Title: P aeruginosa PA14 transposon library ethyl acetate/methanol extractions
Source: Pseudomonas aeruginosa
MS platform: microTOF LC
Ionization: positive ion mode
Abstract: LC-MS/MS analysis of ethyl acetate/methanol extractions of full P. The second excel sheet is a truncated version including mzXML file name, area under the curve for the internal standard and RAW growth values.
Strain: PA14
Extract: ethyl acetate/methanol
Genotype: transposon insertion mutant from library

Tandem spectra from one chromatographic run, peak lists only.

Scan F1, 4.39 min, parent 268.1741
| m/z | rel. int. |
|---|---|
| 130.064 | 4 |
| 159.069 | 46 |
| 160.075 | 4 |
| 168.083 | 12 |
| 172.077 | 28 |
| 184.077 | 100 |
| 185.085 | 42 |
| 186.091 | 15 |
| 198.091 | 8 |
| 199.098 | 5 |

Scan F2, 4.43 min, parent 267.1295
| m/z | rel. int. |
|---|---|
| 158.062 | 5 |
| 159.068 | 31 |
| 160.074 | 5 |
| 168.084 | 23 |
| 172.077 | 36 |
| 184.077 | 100 |
| 185.085 | 63 |
| 186.092 | 18 |
| 196.099 | 4 |

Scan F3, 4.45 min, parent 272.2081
| m/z | rel. int. |
|---|---|
| 159.070 | 70 |
| 160.073 | 11 |
| 168.082 | 9 |
| 172.077 | 46 |
| 173.082 | 14 |
| 184.077 | 70 |
| 185.084 | 40 |
| 186.091 | 16 |
| 270.188 | 100 |

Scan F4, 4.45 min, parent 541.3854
| m/z | rel. int. |
|---|---|
| 270.185 | 100 |
| 271.193 | 30 |
| 272.203 | 88 |
| 273.205 | 15 |
| 443.258 | 4 |

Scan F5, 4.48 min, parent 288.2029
| m/z | rel. int. |
|---|---|
| 146.059 | 12 |
| 147.068 | 17 |
| 158.055 | 23 |
| 159.070 | 97 |
| 162.059 | 27 |
| 163.061 | 12 |
| 172.076 | 51 |
| 173.078 | 12 |
| 174.060 | 15 |
| 175.061 | 87 |
| 184.074 | 13 |
| 186.065 | 20 |
| 188.072 | 45 |
| 198.096 | 12 |
| 200.079 | 22 |
| 201.074 | 13 |
| 242.154 | 12 |
| 286.183 | 100 |

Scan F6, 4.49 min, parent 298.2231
| m/z | rel. int. |
|---|---|
| 145.047 | 9 |
| 146.062 | 9 |
| 158.062 | 16 |
| 159.070 | 86 |
| 161.081 | 17 |
| 171.074 | 9 |
| 172.078 | 100 |
| 173.084 | 35 |
| 183.076 | 9 |
| 184.075 | 11 |
| 186.100 | 14 |
| 196.077 | 9 |
| 198.074 | 8 |
| 199.091 | 8 |
| 200.099 | 24 |
| 210.097 | 12 |
| 224.104 | 9 |
| 296.213 | 17 |

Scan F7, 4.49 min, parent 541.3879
| m/z | rel. int. |
|---|---|
| 270.188 | 100 |
| 271.189 | 16 |
| 272.202 | 60 |
| 273.206 | 9 |

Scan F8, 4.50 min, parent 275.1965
| m/z | rel. int. |
|---|---|
| 159.069 | 20 |
| 160.073 | 19 |
| 172.076 | 14 |
| 173.081 | 8 |
| 272.203 | 55 |
| 273.207 | 100 |

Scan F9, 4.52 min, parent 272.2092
| m/z | rel. int. |
|---|---|
| 159.071 | 100 |
| 160.074 | 15 |
| 168.082 | 7 |
| 172.078 | 70 |
| 173.082 | 13 |
| 184.078 | 61 |
| 185.084 | 31 |
| 186.092 | 11 |
| 270.188 | 74 |

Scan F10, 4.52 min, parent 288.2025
| m/z | rel. int. |
|---|---|
| 131.077 | 3 |
| 146.064 | 7 |
| 147.069 | 7 |
| 149.124 | 3 |
| 159.069 | 23 |
| 160.071 | 4 |
| 172.071 | 10 |
| 173.083 | 5 |
| 175.066 | 26 |
| 176.071 | 5 |
| 186.060 | 13 |
| 187.087 | 4 |
| 190.076 | 3 |
| 200.068 | 4 |
| 202.084 | 7 |
| 214.123 | 4 |
| 286.190 | 16 |
| 288.199 | 100 |

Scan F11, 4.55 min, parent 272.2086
| m/z | rel. int. |
|---|---|
| 158.061 | 4 |
| 159.070 | 100 |
| 160.073 | 12 |
| 172.077 | 60 |
| 173.081 | 14 |
| 184.078 | 29 |
| 185.085 | 12 |
| 186.091 | 6 |
| 270.189 | 37 |

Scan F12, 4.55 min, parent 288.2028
| m/z | rel. int. |
|---|---|
| 130.068 | 9 |
| 144.040 | 6 |
| 158.061 | 10 |
| 159.069 | 100 |
| 160.074 | 14 |
| 162.055 | 23 |
| 172.077 | 29 |
| 173.081 | 6 |
| 175.063 | 78 |
| 176.069 | 12 |
| 185.083 | 8 |
| 186.083 | 34 |
| 187.094 | 9 |
| 188.072 | 25 |
| 189.073 | 8 |
| 200.106 | 9 |
| 214.123 | 18 |
| 286.194 | 37 |

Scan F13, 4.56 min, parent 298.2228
| m/z | rel. int. |
|---|---|
| 144.081 | 3 |
| 159.068 | 36 |
| 160.066 | 6 |
| 172.078 | 57 |
| 173.085 | 4 |
| 184.073 | 5 |
| 185.081 | 10 |
| 197.099 | 2 |
| 198.092 | 7 |
| 199.098 | 6 |
| 200.110 | 4 |
| 210.092 | 6 |
| 224.104 | 3 |
| 296.206 | 25 |
| 298.218 | 100 |

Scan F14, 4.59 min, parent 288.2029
| m/z | rel. int. |
|---|---|
| 104.051 | 5 |
| 120.047 | 5 |
| 131.069 | 5 |
| 147.069 | 12 |
| 158.061 | 16 |
| 159.069 | 100 |
| 160.068 | 15 |
| 162.051 | 7 |
| 172.079 | 43 |
| 173.083 | 14 |
| 175.065 | 95 |
| 176.070 | 14 |
| 186.084 | 18 |
| 188.071 | 23 |
| 189.086 | 7 |
| 202.088 | 7 |
| 271.187 | 6 |
| 286.195 | 47 |

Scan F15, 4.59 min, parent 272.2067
| m/z | rel. int. |
|---|---|
| 130.065 | 4 |
| 146.056 | 8 |
| 158.060 | 7 |
| 159.069 | 75 |
| 160.073 | 21 |
| 168.086 | 13 |
| 172.077 | 55 |
| 173.080 | 8 |
| 183.071 | 5 |
| 184.077 | 40 |
| 185.083 | 39 |
| 186.092 | 16 |
| 188.139 | 5 |
| 270.187 | 100 |

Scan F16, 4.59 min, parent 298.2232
| m/z | rel. int. |
|---|---|
| 130.066 | 6 |
| 158.065 | 4 |
| 159.069 | 100 |
| 160.075 | 18 |
| 161.081 | 7 |
| 172.077 | 96 |
| 173.082 | 24 |
| 183.070 | 11 |
| 184.078 | 11 |
| 185.085 | 10 |
| 186.093 | 9 |
| 198.095 | 8 |
| 199.104 | 6 |
| 210.091 | 10 |
| 211.100 | 6 |
| 224.105 | 5 |
| 225.117 | 5 |
| 296.203 | 47 |

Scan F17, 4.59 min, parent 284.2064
| m/z | rel. int. |
|---|---|
| 142.069 | 8 |
| 145.051 | 6 |
| 146.059 | 16 |
| 147.046 | 7 |
| 159.067 | 34 |
| 168.080 | 6 |
| 172.075 | 19 |
| 173.083 | 11 |
| 174.080 | 8 |
| 175.062 | 44 |
| 184.076 | 35 |
| 185.086 | 35 |
| 186.061 | 59 |
| 188.067 | 28 |
| 202.088 | 11 |
| 227.101 | 8 |
| 244.122 | 7 |
| 284.202 | 100 |

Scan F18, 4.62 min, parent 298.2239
| m/z | rel. int. |
|---|---|
| 130.064 | 5 |
| 158.063 | 5 |
| 159.069 | 100 |
| 160.074 | 9 |
| 172.076 | 93 |
| 173.083 | 35 |
| 183.070 | 6 |
| 184.076 | 12 |
| 185.085 | 5 |
| 186.089 | 8 |
| 196.080 | 5 |
| 198.092 | 15 |
| 200.105 | 5 |
| 210.091 | 13 |
| 211.102 | 7 |
| 212.106 | 6 |
| 224.109 | 5 |
| 296.201 | 46 |

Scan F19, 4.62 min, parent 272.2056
| m/z | rel. int. |
|---|---|
| 144.043 | 7 |
| 159.069 | 86 |
| 160.073 | 6 |
| 167.073 | 8 |
| 168.083 | 11 |
| 172.080 | 57 |
| 173.081 | 30 |
| 174.088 | 6 |
| 175.064 | 14 |
| 176.070 | 9 |
| 182.112 | 6 |
| 184.074 | 68 |
| 185.083 | 66 |
| 186.087 | 15 |
| 187.091 | 10 |
| 198.089 | 12 |
| 228.173 | 7 |
| 270.188 | 100 |

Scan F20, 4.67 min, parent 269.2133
| m/z | rel. int. |
|---|---|
| 158.070 | 7 |
| 159.066 | 35 |
| 160.063 | 6 |
| 168.085 | 8 |
| 169.085 | 7 |
| 172.084 | 9 |
| 175.068 | 5 |
| 182.086 | 7 |
| 184.078 | 100 |
| 185.084 | 25 |
| 186.060 | 9 |
| 187.100 | 5 |
| 198.094 | 8 |
| 210.103 | 5 |
| 256.168 | 5 |

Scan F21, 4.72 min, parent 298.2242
| m/z | rel. int. |
|---|---|
| 158.064 | 4 |
| 159.069 | 74 |
| 160.072 | 16 |
| 172.078 | 100 |
| 173.082 | 21 |
| 183.069 | 5 |
| 184.078 | 6 |
| 185.082 | 5 |
| 186.092 | 7 |
| 198.090 | 6 |
| 199.099 | 6 |
| 210.092 | 5 |
| 296.202 | 27 |

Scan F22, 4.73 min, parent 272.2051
| m/z | rel. int. |
|---|---|
| 120.045 | 7 |
| 146.065 | 7 |
| 159.070 | 23 |
| 168.080 | 5 |
| 172.075 | 14 |
| 175.068 | 25 |
| 184.076 | 27 |
| 185.086 | 18 |
| 186.094 | 7 |
| 199.100 | 5 |
| 229.123 | 7 |
| 270.188 | 49 |
| 270.324 | 10 |
| 272.201 | 100 |

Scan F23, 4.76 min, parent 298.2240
| m/z | rel. int. |
|---|---|
| 145.053 | 6 |
| 159.069 | 72 |
| 160.071 | 18 |
| 172.078 | 100 |
| 173.082 | 25 |
| 184.077 | 12 |
| 185.082 | 6 |
| 186.092 | 6 |
| 198.092 | 9 |
| 200.107 | 4 |
| 210.092 | 8 |
| 296.202 | 22 |

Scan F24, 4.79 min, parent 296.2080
| m/z | rel. int. |
|---|---|
| 145.054 | 6 |
| 159.070 | 100 |
| 160.073 | 12 |
| 172.077 | 80 |
| 173.084 | 7 |
| 183.069 | 36 |
| 184.076 | 49 |
| 185.081 | 13 |
| 186.091 | 6 |
| 196.077 | 21 |
| 197.084 | 15 |
| 198.092 | 32 |
| 210.094 | 72 |
| 211.101 | 11 |
| 212.102 | 14 |
| 224.108 | 14 |
| 225.116 | 4 |
| 266.158 | 5 |

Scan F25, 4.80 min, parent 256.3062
| m/z | rel. int. |
|---|---|
| 177.072 | 100 |
| 187.065 | 57 |
| 188.069 | 86 |
| 229.190 | 80 |

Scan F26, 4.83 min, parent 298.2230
| m/z | rel. int. |
|---|---|
| 145.054 | 3 |
| 158.069 | 5 |
| 159.069 | 52 |
| 160.074 | 6 |
| 172.076 | 26 |
| 173.082 | 11 |
| 177.041 | 3 |
| 184.080 | 21 |
| 185.080 | 19 |
| 186.093 | 9 |
| 196.080 | 5 |
| 197.083 | 7 |
| 198.090 | 9 |
| 199.109 | 7 |
| 210.092 | 12 |
| 211.108 | 7 |
| 296.202 | 26 |
| 298.219 | 100 |

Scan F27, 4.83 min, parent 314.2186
| m/z | rel. int. |
|---|---|
| 154.064 | 9 |
| 158.061 | 11 |
| 159.069 | 53 |
| 162.053 | 21 |
| 172.074 | 29 |
| 173.086 | 20 |
| 175.063 | 32 |
| 176.064 | 11 |
| 184.121 | 9 |
| 186.093 | 21 |
| 188.071 | 19 |
| 189.066 | 10 |
| 216.109 | 11 |
| 225.031 | 10 |
| 260.059 | 10 |
| 300.120 | 8 |
| 312.237 | 41 |
| 314.215 | 100 |

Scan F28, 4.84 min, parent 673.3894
| m/z | rel. int. |
|---|---|
| 133.091 | 11 |
| 172.128 | 12 |
| 195.020 | 9 |
| 209.116 | 11 |
| 211.123 | 18 |
| 217.155 | 12 |
| 315.109 | 66 |
| 333.118 | 10 |
| 381.259 | 100 |
| 382.279 | 20 |
| 383.293 | 12 |
| 385.214 | 9 |
| 391.116 | 12 |
| 421.221 | 10 |
| 503.235 | 32 |
| 527.322 | 22 |
| 575.479 | 16 |
| 582.196 | 10 |

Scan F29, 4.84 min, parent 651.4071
| m/z | rel. int. |
|---|---|
| 116.042 | 6 |
| 135.118 | 12 |
| 153.128 | 100 |
| 157.047 | 6 |
| 171.138 | 78 |
| 172.148 | 8 |
| 189.149 | 15 |
| 207.790 | 5 |
| 211.093 | 5 |
| 239.027 | 5 |
| 239.095 | 12 |
| 240.102 | 6 |
| 275.113 | 11 |
| 277.157 | 6 |
| 293.131 | 7 |
| 341.272 | 6 |
| 371.158 | 11 |
| 395.173 | 9 |

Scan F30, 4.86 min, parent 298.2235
| m/z | rel. int. |
|---|---|
| 130.071 | 12 |
| 159.069 | 100 |
| 160.067 | 11 |
| 168.072 | 15 |
| 172.078 | 87 |
| 173.089 | 29 |
| 183.072 | 9 |
| 184.075 | 95 |
| 185.083 | 40 |
| 186.093 | 11 |
| 187.091 | 15 |
| 196.072 | 9 |
| 198.094 | 13 |
| 199.096 | 12 |
| 200.099 | 12 |
| 210.098 | 46 |
| 278.188 | 10 |
| 296.203 | 30 |

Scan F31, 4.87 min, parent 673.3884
| m/z | rel. int. |
|---|---|
| 152.077 | 11 |
| 185.013 | 8 |
| 211.130 | 24 |
| 212.912 | 10 |
| 229.074 | 11 |
| 288.204 | 11 |
| 315.105 | 72 |
| 333.116 | 16 |
| 357.196 | 8 |
| 375.148 | 9 |
| 381.262 | 100 |
| 382.278 | 14 |
| 503.245 | 35 |
| 504.247 | 9 |
| 504.856 | 8 |
| 527.319 | 57 |
| 528.336 | 15 |
| 670.417 | 9 |

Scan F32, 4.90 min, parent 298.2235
| m/z | rel. int. |
|---|---|
| 144.068 | 6 |
| 145.055 | 5 |
| 159.069 | 55 |
| 168.085 | 6 |
| 172.078 | 44 |
| 173.084 | 11 |
| 183.993 | 6 |
| 184.079 | 100 |
| 185.081 | 47 |
| 186.093 | 24 |
| 195.064 | 4 |
| 198.092 | 7 |
| 199.102 | 7 |
| 210.099 | 4 |
| 211.104 | 13 |
| 296.201 | 22 |

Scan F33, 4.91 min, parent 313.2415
| m/z | rel. int. |
|---|---|
| 132.085 | 17 |
| 146.070 | 19 |
| 159.070 | 88 |
| 160.075 | 22 |
| 172.077 | 100 |
| 174.052 | 26 |
| 175.063 | 95 |
| 176.071 | 31 |
| 184.076 | 31 |
| 185.083 | 28 |
| 186.085 | 28 |
| 188.075 | 75 |
| 189.084 | 14 |
| 198.097 | 34 |
| 254.142 | 13 |
| 268.169 | 13 |
| 310.216 | 42 |
| 311.210 | 18 |

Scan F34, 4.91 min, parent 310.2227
| m/z | rel. int. |
|---|---|
| 122.008 | 15 |
| 132.049 | 15 |
| 154.080 | 13 |
| 159.068 | 46 |
| 160.044 | 12 |
| 168.088 | 15 |
| 172.077 | 100 |
| 173.087 | 12 |
| 174.057 | 30 |
| 183.069 | 45 |
| 184.081 | 20 |
| 199.091 | 13 |
| 200.109 | 11 |
| 201.102 | 13 |
| 212.114 | 16 |
| 224.117 | 13 |
| 293.183 | 20 |
| 310.223 | 57 |

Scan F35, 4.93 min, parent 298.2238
| m/z | rel. int. |
|---|---|
| 158.059 | 5 |
| 159.069 | 53 |
| 160.074 | 17 |
| 168.082 | 12 |
| 172.076 | 68 |
| 173.083 | 13 |
| 184.078 | 100 |
| 185.085 | 64 |
| 186.090 | 37 |
| 198.091 | 9 |
| 199.095 | 6 |
| 210.098 | 9 |
| 296.204 | 9 |

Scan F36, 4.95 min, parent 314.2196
| m/z | rel. int. |
|---|---|
| 130.064 | 12 |
| 146.066 | 27 |
| 147.065 | 10 |
| 159.072 | 41 |
| 160.071 | 20 |
| 166.070 | 10 |
| 172.083 | 37 |
| 173.083 | 30 |
| 174.054 | 20 |
| 175.061 | 57 |
| 176.071 | 17 |
| 184.070 | 16 |
| 186.063 | 20 |
| 188.072 | 32 |
| 202.090 | 11 |
| 203.022 | 11 |
| 252.265 | 11 |
| 312.231 | 100 |

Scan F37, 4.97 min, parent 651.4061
| m/z | rel. int. |
|---|---|
| 73.033 | 4 |
| 85.031 | 7 |
| 97.066 | 8 |
| 109.031 | 4 |
| 109.107 | 6 |
| 129.056 | 4 |
| 133.076 | 4 |
| 135.117 | 19 |
| 153.128 | 100 |
| 154.133 | 11 |
| 171.140 | 78 |
| 172.147 | 7 |
| 189.147 | 10 |
| 201.078 | 7 |
| 213.077 | 4 |
| 239.099 | 11 |
| 359.283 | 6 |
| 530.230 | 5 |

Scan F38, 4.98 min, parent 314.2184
| m/z | rel. int. |
|---|---|
| 130.064 | 8 |
| 146.062 | 15 |
| 158.059 | 9 |
| 159.070 | 33 |
| 160.072 | 14 |
| 172.076 | 33 |
| 174.055 | 9 |
| 175.062 | 42 |
| 176.070 | 5 |
| 178.083 | 5 |
| 184.070 | 12 |
| 185.100 | 6 |
| 188.074 | 11 |
| 199.100 | 8 |
| 202.093 | 8 |
| 216.098 | 6 |
| 312.233 | 100 |
| 314.214 | 63 |

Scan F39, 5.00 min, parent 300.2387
| m/z | rel. int. |
|---|---|
| 159.070 | 51 |
| 160.076 | 9 |
| 168.080 | 9 |
| 172.077 | 38 |
| 173.085 | 11 |
| 184.077 | 51 |
| 185.084 | 24 |
| 186.093 | 9 |
| 198.093 | 4 |
| 298.218 | 100 |

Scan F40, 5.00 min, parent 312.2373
| m/z | rel. int. |
|---|---|
| 146.061 | 13 |
| 147.067 | 13 |
| 159.068 | 100 |
| 160.075 | 15 |
| 161.079 | 10 |
| 172.076 | 50 |
| 173.085 | 8 |
| 174.056 | 11 |
| 175.062 | 32 |
| 184.075 | 12 |
| 185.080 | 8 |
| 188.075 | 20 |
| 196.081 | 7 |
| 198.093 | 10 |
| 199.095 | 8 |
| 212.104 | 9 |
| 245.107 | 8 |
| 310.221 | 46 |

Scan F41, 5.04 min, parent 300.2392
| m/z | rel. int. |
|---|---|
| 159.070 | 22 |
| 160.074 | 6 |
| 168.085 | 6 |
| 172.077 | 24 |
| 173.086 | 5 |
| 184.077 | 35 |
| 185.083 | 24 |
| 186.093 | 10 |
| 298.218 | 100 |

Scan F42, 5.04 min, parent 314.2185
| m/z | rel. int. |
|---|---|
| 119.076 | 7 |
| 121.045 | 7 |
| 145.050 | 6 |
| 146.061 | 9 |
| 147.065 | 13 |
| 159.067 | 51 |
| 160.074 | 14 |
| 172.079 | 37 |
| 175.062 | 37 |
| 176.072 | 7 |
| 186.087 | 8 |
| 188.072 | 21 |
| 199.100 | 15 |
| 202.080 | 9 |
| 242.154 | 11 |
| 302.167 | 7 |
| 311.218 | 9 |
| 312.234 | 100 |

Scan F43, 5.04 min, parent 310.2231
| m/z | rel. int. |
|---|---|
| 123.045 | 10 |
| 137.069 | 10 |
| 149.031 | 10 |
| 152.825 | 11 |
| 159.015 | 9 |
| 159.070 | 87 |
| 172.078 | 100 |
| 173.083 | 12 |
| 183.076 | 10 |
| 184.079 | 50 |
| 185.083 | 29 |
| 188.069 | 10 |
| 197.079 | 15 |
| 198.084 | 10 |
| 211.107 | 16 |
| 212.104 | 30 |
| 224.109 | 11 |
| 225.117 | 12 |

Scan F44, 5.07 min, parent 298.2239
| m/z | rel. int. |
|---|---|
| 159.069 | 22 |
| 160.075 | 2 |
| 168.081 | 6 |
| 172.076 | 21 |
| 173.079 | 3 |
| 184.077 | 47 |
| 185.084 | 32 |
| 186.089 | 11 |
| 198.093 | 5 |
| 298.220 | 100 |

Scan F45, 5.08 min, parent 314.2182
| m/z | rel. int. |
|---|---|
| 133.054 | 11 |
| 141.007 | 10 |
| 146.062 | 22 |
| 159.065 | 16 |
| 172.075 | 17 |
| 173.091 | 9 |
| 174.060 | 20 |
| 175.065 | 56 |
| 176.071 | 20 |
| 186.082 | 9 |
| 188.073 | 39 |
| 200.077 | 10 |
| 203.095 | 10 |
| 231.056 | 9 |
| 260.059 | 9 |
| 296.334 | 10 |
| 312.206 | 19 |
| 314.214 | 100 |

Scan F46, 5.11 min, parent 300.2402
| m/z | rel. int. |
|---|---|
| 159.070 | 26 |
| 160.073 | 4 |
| 168.083 | 3 |
| 172.078 | 18 |
| 173.085 | 4 |
| 184.078 | 15 |
| 185.083 | 11 |
| 186.094 | 7 |
| 298.220 | 39 |
| 300.236 | 100 |

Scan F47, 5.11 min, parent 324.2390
| m/z | rel. int. |
|---|---|
| 159.068 | 24 |
| 160.075 | 20 |
| 168.079 | 7 |
| 169.082 | 7 |
| 172.078 | 35 |
| 173.081 | 12 |
| 183.063 | 7 |
| 184.075 | 43 |
| 185.083 | 22 |
| 186.090 | 8 |
| 198.091 | 53 |
| 211.102 | 9 |
| 214.123 | 6 |
| 225.117 | 7 |
| 226.121 | 6 |
| 256.168 | 6 |
| 296.192 | 11 |
| 324.237 | 100 |

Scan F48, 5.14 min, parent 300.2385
| m/z | rel. int. |
|---|---|
| 93.052 | 7 |
| 145.063 | 8 |
| 159.069 | 94 |
| 160.078 | 16 |
| 172.077 | 55 |
| 173.086 | 9 |
| 183.068 | 6 |
| 184.078 | 52 |
| 185.081 | 27 |
| 186.087 | 7 |
| 197.082 | 6 |
| 198.094 | 15 |
| 199.100 | 8 |
| 220.948 | 6 |
| 222.086 | 7 |
| 227.149 | 6 |
| 228.140 | 8 |
| 298.219 | 100 |

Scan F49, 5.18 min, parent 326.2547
| m/z | rel. int. |
|---|---|
| 159.070 | 17 |
| 160.076 | 7 |
| 166.168 | 4 |
| 172.078 | 43 |
| 173.083 | 13 |
| 184.077 | 8 |
| 185.081 | 6 |
| 196.081 | 7 |
| 198.095 | 21 |
| 199.096 | 6 |
| 214.119 | 6 |
| 224.114 | 5 |
| 226.119 | 8 |
| 256.165 | 4 |
| 269.329 | 4 |
| 270.188 | 4 |
| 324.236 | 70 |
| 326.252 | 100 |

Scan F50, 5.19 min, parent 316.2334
| m/z | rel. int. |
|---|---|
| 91.052 | 17 |
| 134.078 | 15 |
| 146.062 | 16 |
| 147.065 | 18 |
| 159.073 | 24 |
| 162.057 | 35 |
| 175.065 | 33 |
| 186.097 | 15 |
| 188.073 | 22 |
| 189.082 | 34 |
| 190.076 | 13 |
| 199.109 | 20 |
| 209.088 | 18 |
| 227.091 | 18 |
| 268.117 | 17 |
| 281.055 | 14 |
| 313.134 | 14 |
| 314.215 | 100 |

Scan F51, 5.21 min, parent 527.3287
| m/z | rel. int. |
|---|---|
| 153.125 | 6 |
| 187.060 | 7 |
| 209.079 | 6 |
| 211.133 | 51 |
| 233.115 | 5 |
| 268.190 | 9 |
| 273.214 | 7 |
| 301.136 | 10 |
| 337.163 | 7 |
| 357.191 | 61 |
| 358.192 | 12 |
| 359.192 | 6 |
| 381.265 | 48 |
| 381.670 | 5 |
| 382.271 | 14 |
| 383.266 | 8 |
| 389.153 | 6 |
| 527.326 | 100 |

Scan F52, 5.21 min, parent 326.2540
| m/z | rel. int. |
|---|---|
| 81.064 | 5 |
| 144.056 | 5 |
| 159.067 | 25 |
| 160.069 | 11 |
| 168.080 | 5 |
| 172.078 | 100 |
| 173.083 | 9 |
| 184.076 | 41 |
| 185.083 | 15 |
| 196.074 | 12 |
| 197.077 | 5 |
| 198.093 | 38 |
| 199.100 | 20 |
| 210.085 | 6 |
| 218.953 | 5 |
| 249.308 | 5 |
| 256.168 | 7 |
| 324.234 | 74 |

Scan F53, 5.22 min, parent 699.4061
| m/z | rel. int. |
|---|---|
| 157.014 | 11 |
| 169.045 | 12 |
| 171.135 | 13 |
| 179.020 | 15 |
| 211.136 | 11 |
| 213.135 | 13 |
| 236.132 | 9 |
| 245.049 | 12 |
| 315.107 | 72 |
| 357.187 | 10 |
| 373.139 | 14 |
| 407.275 | 100 |
| 408.286 | 20 |
| 409.297 | 32 |
| 503.249 | 36 |
| 504.255 | 10 |
| 553.336 | 29 |
| 555.342 | 11 |

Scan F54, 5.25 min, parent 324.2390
| m/z | rel. int. |
|---|---|
| 158.059 | 11 |
| 159.071 | 57 |
| 160.074 | 18 |
| 168.079 | 8 |
| 172.076 | 100 |
| 173.088 | 10 |
| 180.100 | 5 |
| 184.076 | 60 |
| 185.082 | 29 |
| 186.093 | 17 |
| 197.082 | 12 |
| 198.092 | 55 |
| 199.096 | 11 |
| 200.104 | 6 |
| 210.089 | 10 |
| 214.129 | 5 |
| 225.116 | 12 |
| 286.272 | 5 |

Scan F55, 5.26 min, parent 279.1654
| m/z | rel. int. |
|---|---|
| 121.030 | 19 |
| 149.024 | 100 |
| 150.032 | 18 |
| 167.041 | 5 |

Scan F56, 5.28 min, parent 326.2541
| m/z | rel. int. |
|---|---|
| 94.063 | 8 |
| 158.061 | 10 |
| 159.070 | 55 |
| 160.069 | 8 |
| 171.101 | 8 |
| 172.077 | 100 |
| 173.085 | 55 |
| 183.074 | 15 |
| 184.072 | 52 |
| 185.084 | 31 |
| 186.093 | 23 |
| 188.165 | 8 |
| 190.027 | 9 |
| 196.080 | 11 |
| 198.094 | 34 |
| 212.112 | 17 |
| 225.112 | 10 |
| 324.233 | 85 |

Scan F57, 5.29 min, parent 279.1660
| m/z | rel. int. |
|---|---|
| 94.069 | 5 |
| 121.031 | 11 |
| 149.025 | 100 |
| 150.025 | 22 |
| 233.095 | 4 |

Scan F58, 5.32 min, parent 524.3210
| m/z | rel. int. |
|---|---|
| 85.027 | 18 |
| 93.070 | 16 |
| 96.089 | 15 |
| 106.083 | 13 |
| 153.128 | 16 |
| 171.138 | 25 |
| 189.005 | 19 |
| 191.026 | 15 |
| 211.134 | 54 |
| 229.132 | 15 |
| 246.107 | 14 |
| 270.103 | 16 |
| 315.190 | 14 |
| 357.190 | 80 |
| 381.265 | 100 |
| 433.249 | 18 |
| 445.810 | 17 |
| 521.357 | 14 |

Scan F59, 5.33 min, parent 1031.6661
| m/z | rel. int. |
|---|---|
| 171.068 | 5 |
| 171.143 | 5 |
| 300.938 | 5 |
| 358.184 | 6 |
| 381.269 | 6 |
| 431.169 | 5 |
| 438.706 | 5 |
| 527.321 | 100 |
| 528.317 | 38 |
| 529.318 | 14 |
| 530.332 | 5 |

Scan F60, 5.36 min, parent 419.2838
| m/z | rel. int. |
|---|---|
| 132.892 | 21 |
| 146.093 | 27 |
| 198.974 | 20 |
| 199.073 | 26 |
| 203.022 | 30 |
| 217.193 | 23 |
| 248.976 | 22 |
| 255.026 | 19 |
| 259.925 | 32 |
| 271.089 | 29 |
| 289.011 | 100 |
| 293.144 | 31 |
| 294.002 | 22 |
| 297.279 | 22 |
| 307.019 | 50 |
| 319.015 | 31 |
| 322.966 | 19 |
| 333.979 | 22 |
